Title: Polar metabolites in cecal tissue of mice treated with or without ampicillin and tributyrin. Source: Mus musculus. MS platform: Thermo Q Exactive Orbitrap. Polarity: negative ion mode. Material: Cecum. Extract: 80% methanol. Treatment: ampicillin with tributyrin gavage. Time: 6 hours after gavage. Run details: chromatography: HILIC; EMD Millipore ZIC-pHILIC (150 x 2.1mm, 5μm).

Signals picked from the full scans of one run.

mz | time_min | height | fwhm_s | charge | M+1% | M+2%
116.035 | 13.89 | 2.0e5 | 27 | - | - | -
161.009 | 13.89 | 1.8e5 | 21 | - | - | -
105.019 | 13.89 | 1.6e5 | 19 | - | - | -
214.996 | 13.89 | 7.8e4 | 17 | - | - | -
267.072 | 13.89 | 7.2e4 | 40 | - | - | -
148.033 | 13.89 | 6.7e4 | 25 | - | - | -
286.978 | 13.89 | 6.1e4 | 15 | - | - | -
137.036 | 13.89 | 5.6e4 | 57 | - | - | -
261.088 | 13.89 | 5.3e4 | 8 | - | - | -
204.056 | 13.89 | 5.1e4 | 11 | - | - | -
277.070 | 13.89 | 4.8e4 | 11 | - | - | -
135.895 | 13.89 | 4.7e4 | 23 | - | - | -
231.028 | 13.89 | 4.7e4 | 11 | - | - | -
55.019 | 13.89 | 4.1e4 | 15 | - | - | -
529.159 | 13.89 | 1.6e5 | 23 | 1 | 20 | -
445.107 | 13.89 | 1.5e5 | 10 | 1 | 12 | 11
539.105 | 13.89 | 8.8e4 | 17 | 1 | 23 | -
449.107 | 13.89 | 8.7e4 | 17 | - | - | -
558.991 | 13.89 | 5.2e4 | 8 | - | - | -
441.152 | 13.89 | 4.0e4 | 11 | 1 | 22 | -
543.017 | 13.89 | 4.0e4 | 8 | - | - | -
142.999 | 13.92 | 3.9e5 | 21 | 1 | 11 | -
313.057 | 13.92 | 3.8e5 | 11 | - | - | -
72.999 | 13.92 | 2.3e5 | 21 | - | - | -
152.872 | 13.92 | 2.3e5 | 19 | - | - | -
228.009 | 13.92 | 1.8e5 | 21 | - | - | -
250.093 | 13.92 | 1.5e5 | 13 | - | - | -
154.869 | 13.92 | 1.5e5 | 17 | - | - | -
229.072 | 13.92 | 1.2e5 | 19 | - | - | -
115.004 | 13.92 | 1.1e5 | 21 | - | - | -
304.071 | 13.92 | 8.4e4 | 10 | - | - | -
290.088 | 13.92 | 8.3e4 | 13 | - | - | -
160.062 | 13.92 | 8.0e4 | 17 | - | - | -
190.054 | 13.92 | 8.0e4 | 85 | - | - | -
379.101 | 13.92 | 7.1e4 | 11 | - | - | -
144.006 | 13.92 | 5.5e4 | 21 | - | - | -
286.070 | 13.92 | 4.8e4 | 10 | - | - | -
543.174 | 13.92 | 2.1e5 | 31 | 1 | 24 | 6
521.034 | 13.92 | 1.6e5 | 10 | 1 | 11 | 16
771.064 | 13.92 | 1.1e5 | 10 | - | - | -
